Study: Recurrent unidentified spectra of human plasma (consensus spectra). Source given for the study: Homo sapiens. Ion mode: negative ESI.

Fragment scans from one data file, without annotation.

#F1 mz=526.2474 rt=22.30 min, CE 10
pk 525.342 2
pk 526.247 100

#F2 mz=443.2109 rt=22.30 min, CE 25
pk 74.025 1
pk 96.960 1
pk 102.957 1
pk 112.985 1
pk 113.024 1
pk 443.210 100

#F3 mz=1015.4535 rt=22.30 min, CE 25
pk 113.025 2
pk 287.202 5
pk 331.192 12
pk 463.235 6
pk 507.224 100
pk 508.227 16

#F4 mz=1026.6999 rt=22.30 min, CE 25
pk 179.145 5
pk 223.134 63
pk 224.138 5
pk 267.124 100
pk 268.128 7

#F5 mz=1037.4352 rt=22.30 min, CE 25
pk 485.216 8
pk 529.205 100
pk 530.208 15

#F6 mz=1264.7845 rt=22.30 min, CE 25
pk 113.024 4
pk 175.025 2
pk 287.202 13
pk 331.191 23
pk 332.194 3
pk 463.233 11
pk 507.223 100
pk 508.227 15

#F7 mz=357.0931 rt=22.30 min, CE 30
pk 245.116 100
pk 246.119 10
pk 289.105 91
pk 290.109 11
pk 313.030 5
pk 313.103 5
pk 313.274 2
pk 357.093 12

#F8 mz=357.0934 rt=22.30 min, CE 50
pk 150.105 5
pk 151.113 18
pk 173.094 2
pk 191.105 100
pk 192.108 8
pk 241.009 3
pk 245.116 89
pk 246.119 10
pk 269.114 5
pk 313.104 3

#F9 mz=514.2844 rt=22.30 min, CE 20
pk 513.343 1
pk 514.284 100

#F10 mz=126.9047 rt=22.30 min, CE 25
pk 125.873 1
pk 126.905 100

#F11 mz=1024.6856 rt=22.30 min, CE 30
pk 179.145 11
pk 223.135 100
pk 224.138 5
pk 267.124 76
pk 268.128 4

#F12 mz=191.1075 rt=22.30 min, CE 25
pk 102.949 2
pk 191.107 100

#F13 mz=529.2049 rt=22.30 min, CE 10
pk 528.263 4
pk 529.204 100

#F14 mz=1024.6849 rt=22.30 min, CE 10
pk 267.124 100
pk 268.127 5

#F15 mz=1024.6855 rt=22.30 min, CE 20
pk 223.134 12
pk 267.124 100
pk 268.128 7

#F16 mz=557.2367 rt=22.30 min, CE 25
pk 223.134 6
pk 245.116 8
pk 267.124 22
pk 268.127 2
pk 289.106 100
pk 290.109 10

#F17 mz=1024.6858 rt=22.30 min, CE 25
pk 179.145 3
pk 223.134 44
pk 224.138 2
pk 267.124 100
pk 268.128 5

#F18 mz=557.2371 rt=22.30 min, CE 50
pk 151.113 4
pk 179.144 15
pk 191.106 32
pk 192.109 2
pk 223.134 23
pk 224.138 2
pk 245.116 100
pk 246.120 9
pk 289.106 6

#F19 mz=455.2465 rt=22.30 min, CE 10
pk 454.286 1
pk 455.246 100

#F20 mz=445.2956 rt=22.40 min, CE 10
pk 444.241 1
pk 445.120 1
pk 445.223 3
pk 445.295 100

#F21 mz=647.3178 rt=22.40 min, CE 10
pk 112.985 12
pk 180.972 3
pk 217.118 2
pk 343.190 32
pk 344.194 3
pk 361.201 2
pk 385.201 100
pk 386.205 10
pk 429.191 5
pk 559.337 4
pk 603.328 4
pk 647.317 51

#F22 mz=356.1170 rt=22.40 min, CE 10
pk 112.985 1
pk 339.196 1
pk 356.117 100

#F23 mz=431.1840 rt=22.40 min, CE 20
pk 78.959 1
pk 152.996 4
pk 168.043 2
pk 174.956 1
pk 294.886 2
pk 355.168 33
pk 356.171 5
pk 385.178 42
pk 386.182 7
pk 388.203 1
pk 403.188 1
pk 431.183 100

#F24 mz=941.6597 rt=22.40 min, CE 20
pk 223.135 10
pk 267.125 100
pk 268.128 8

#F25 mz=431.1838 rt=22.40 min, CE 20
pk 152.995 1
pk 168.042 1
pk 355.168 37
pk 356.171 7
pk 385.178 49
pk 386.181 9
pk 403.188 1
pk 431.183 100

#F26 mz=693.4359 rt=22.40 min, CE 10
pk 315.196 6
pk 333.206 42
pk 334.210 5
pk 335.222 21
pk 336.226 5
pk 337.238 9
pk 339.198 4
pk 353.233 6
pk 354.236 6
pk 355.189 12
pk 356.192 2
pk 357.207 17
pk 358.210 2
pk 359.222 89
pk 360.226 10
pk 693.434 100

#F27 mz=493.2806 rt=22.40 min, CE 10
pk 492.249 2
pk 492.305 1
pk 492.344 6
pk 493.154 1
pk 493.248 1
pk 493.281 100
pk 493.316 10
pk 493.349 2

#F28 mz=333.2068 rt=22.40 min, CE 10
pk 112.985 1
pk 333.207 100

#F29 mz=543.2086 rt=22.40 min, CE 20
pk 174.955 1
pk 257.212 5
pk 258.215 1
pk 303.233 2
pk 304.235 1
pk 319.227 1
pk 463.233 1
pk 475.234 1
pk 482.288 3
pk 482.323 1
pk 483.292 1
pk 498.306 1
pk 543.208 100

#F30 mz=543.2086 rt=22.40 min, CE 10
pk 482.288 2
pk 483.292 1
pk 498.307 1
pk 543.208 100

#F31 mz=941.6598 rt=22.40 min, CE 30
pk 179.145 9
pk 223.135 100
pk 224.138 7
pk 267.125 89
pk 268.128 7

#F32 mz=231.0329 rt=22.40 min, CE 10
pk 151.076 2
pk 184.950 1
pk 187.941 2
pk 231.033 100

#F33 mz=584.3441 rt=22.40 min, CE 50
pk 59.015 3
pk 71.015 6
pk 72.994 3
pk 74.025 7
pk 75.010 12
pk 78.960 8
pk 85.030 15
pk 87.009 3
pk 95.014 3
pk 96.961 2
pk 99.009 4
pk 113.025 8
pk 115.004 4
pk 128.109 3
pk 130.088 100
pk 131.091 4
pk 334.312 3
pk 408.312 4

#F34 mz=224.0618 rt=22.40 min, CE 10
pk 179.144 3
pk 224.062 100

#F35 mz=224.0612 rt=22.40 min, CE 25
pk 96.960 8
pk 179.144 100
pk 180.147 18
pk 224.061 10

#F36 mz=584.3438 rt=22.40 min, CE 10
pk 112.985 2
pk 584.344 100

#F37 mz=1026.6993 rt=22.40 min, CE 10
pk 267.123 100
pk 268.126 7

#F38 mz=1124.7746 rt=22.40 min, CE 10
pk 115.039 9
pk 139.076 2
pk 183.066 18
pk 197.081 4
pk 201.076 6
pk 215.092 3
pk 331.191 2
pk 335.222 4
pk 337.238 4
pk 349.202 4
pk 367.212 100
pk 368.216 7

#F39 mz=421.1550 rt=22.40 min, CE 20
pk 73.021 1
pk 73.042 1
pk 78.959 3
pk 141.013 1
pk 152.996 3
pk 190.813 1
pk 203.203 1
pk 273.170 1
pk 284.267 4
pk 303.134 5
pk 335.112 6
pk 353.232 1
pk 377.264 26
pk 378.268 6
pk 385.179 1
pk 387.291 1
pk 403.249 1
pk 421.155 100

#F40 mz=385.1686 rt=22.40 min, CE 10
pk 385.168 100
pk 385.259 1

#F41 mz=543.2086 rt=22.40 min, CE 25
pk 96.959 2
pk 113.023 1
pk 152.995 1
pk 174.955 1
pk 224.068 1
pk 257.211 8
pk 258.215 1
pk 279.232 1
pk 303.232 6
pk 304.236 2
pk 319.227 2
pk 367.284 1
pk 463.234 2
pk 475.234 2
pk 482.288 1
pk 482.323 1
pk 498.308 2
pk 543.208 100

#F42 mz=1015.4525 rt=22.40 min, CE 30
pk 195.175 9
pk 239.165 15
pk 240.169 2
pk 257.176 100
pk 258.179 13
pk 279.233 5
pk 287.202 6
pk 331.191 7
pk 463.234 4
pk 507.223 19
pk 508.227 3

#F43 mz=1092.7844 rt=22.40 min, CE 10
pk 333.206 2
pk 335.222 100
pk 336.226 7
pk 742.538 3

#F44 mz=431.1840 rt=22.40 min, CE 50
pk 74.025 3
pk 78.959 51
pk 79.957 4
pk 96.960 21
pk 125.097 4
pk 149.001 56
pk 152.996 9
pk 167.011 6
pk 197.022 7
pk 205.160 26
pk 206.163 3
pk 239.119 7
pk 241.135 2
pk 303.123 2
pk 355.168 100
pk 356.171 16
pk 385.178 10
pk 403.189 3

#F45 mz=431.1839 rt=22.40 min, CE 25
pk 78.959 4
pk 152.996 12
pk 187.097 3
pk 239.119 3
pk 355.168 84
pk 356.171 14
pk 385.178 81
pk 386.182 15
pk 403.189 7
pk 431.183 100

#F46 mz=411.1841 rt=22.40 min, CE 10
pk 342.980 1
pk 411.184 100

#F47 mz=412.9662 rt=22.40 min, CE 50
pk 78.959 3
pk 79.958 4
pk 96.960 100
pk 98.956 3
pk 118.993 13
pk 168.989 15
pk 351.164 4

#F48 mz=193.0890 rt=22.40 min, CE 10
pk 102.933 2
pk 130.939 1
pk 146.923 2
pk 193.089 100

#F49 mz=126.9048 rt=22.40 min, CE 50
pk 126.905 100

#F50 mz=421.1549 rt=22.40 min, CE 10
pk 420.179 2
pk 420.212 1
pk 420.243 2
pk 420.279 1
pk 421.154 100
pk 421.257 6
pk 421.293 1

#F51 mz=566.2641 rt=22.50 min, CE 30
pk 390.232 100
pk 391.235 12
pk 566.264 9

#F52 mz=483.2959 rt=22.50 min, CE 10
pk 482.285 1
pk 482.326 6
pk 483.206 1
pk 483.258 4
pk 483.295 100
pk 483.330 8

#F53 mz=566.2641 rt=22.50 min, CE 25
pk 390.232 100
pk 391.235 12
pk 566.263 39

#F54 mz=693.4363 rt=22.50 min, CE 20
pk 183.102 8
pk 187.074 13
pk 193.086 11
pk 241.084 7
pk 271.206 7
pk 315.197 11
pk 333.207 45
pk 334.210 7
pk 335.223 87
pk 336.226 19
pk 337.238 51
pk 341.211 8
pk 355.189 100
pk 356.192 26
pk 357.205 18
pk 359.222 82
pk 360.226 10
pk 361.238 7

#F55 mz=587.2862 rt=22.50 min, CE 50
pk 91.019 6
pk 92.026 20
pk 93.034 6
pk 119.013 15
pk 121.029 3
pk 136.016 4
pk 137.024 5
pk 150.032 3
pk 163.003 94
pk 164.007 5
pk 249.149 100
pk 250.153 11
pk 293.139 19
pk 294.143 2

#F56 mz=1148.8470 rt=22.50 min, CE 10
pk 322.886 3
pk 390.873 3
pk 391.176 42
pk 391.210 5
pk 391.285 100
pk 392.180 4
pk 392.288 6
pk 742.538 37
pk 743.541 5
pk 1148.847 2

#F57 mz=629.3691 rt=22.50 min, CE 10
pk 293.139 100
pk 294.142 9
pk 335.222 29
pk 336.226 4

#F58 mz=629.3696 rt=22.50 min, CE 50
pk 59.013 3
pk 78.959 3
pk 91.019 6
pk 92.026 20
pk 93.034 7
pk 119.013 16
pk 121.029 3
pk 136.016 3
pk 137.024 6
pk 150.032 3
pk 152.995 3
pk 163.003 94
pk 164.007 4
pk 249.149 100
pk 250.153 8
pk 293.139 20

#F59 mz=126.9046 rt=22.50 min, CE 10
pk 125.873 1
pk 126.031 1
pk 126.881 3
pk 126.905 100
pk 127.014 2
pk 127.039 1
pk 127.076 1
pk 127.112 1

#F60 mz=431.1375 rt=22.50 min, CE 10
pk 430.194 1
pk 430.228 5
pk 430.262 16
pk 430.294 2
pk 431.137 100
pk 431.266 8
pk 431.315 1
